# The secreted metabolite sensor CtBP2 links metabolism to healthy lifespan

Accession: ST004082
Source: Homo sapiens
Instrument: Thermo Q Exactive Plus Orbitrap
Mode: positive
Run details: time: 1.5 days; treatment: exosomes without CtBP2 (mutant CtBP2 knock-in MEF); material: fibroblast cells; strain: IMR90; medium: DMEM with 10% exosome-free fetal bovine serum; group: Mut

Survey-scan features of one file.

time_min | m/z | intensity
1.86 | 61.028 | 1.6e5
2.60 | 622.029 | 1.2e6
2.94 | 150.969 | 2.2e5
3.24 | 542.731 | 4.3e6
3.24 | 458.770 | 3.9e6
3.24 | 626.692 | 1.5e6
3.24 | 710.653 | 7.8e5
3.24 | 668.673 | 4.6e5
3.24 | 794.613 | 3.8e5
3.24 | 752.633 | 3.5e5
3.24 | 584.711 | 3.2e5
3.24 | 836.594 | 2.6e5
3.25 | 122.924 | 1.2e7
3.25 | 292.845 | 2.6e6
3.25 | 124.922 | 1.5e6
3.25 | 208.884 | 1.2e6
3.25 | 376.806 | 8.7e5
3.25 | 669.672 | 4.8e5
3.25 | 753.632 | 4.2e5
3.25 | 795.613 | 3.9e5
3.25 | 796.612 | 3.4e5
3.25 | 837.592 | 3.2e5
3.25 | 585.711 | 3.1e5
3.25 | 880.573 | 2.6e5
3.25 | 879.574 | 2.0e5
3.26 | 546.727 | 3.9e5
3.26 | 462.766 | 2.3e5
3.26 | 630.688 | 1.7e5
3.28 | 124.922 | 1.3e6
3.29 | 65.060 | 2.9e5
3.31 | 122.924 | 3.0e6
3.32 | 659.985 | 7.7e5
3.34 | 150.969 | 1.6e5
3.49 | 708.112 | 2.3e5
3.50 | 203.223 | 5.1e5
3.50 | 102.115 | 2.0e5
4.07 | 84.960 | 8.2e6
4.07 | 166.986 | 2.0e6
4.07 | 148.976 | 1.4e6
4.07 | 134.996 | 1.0e6
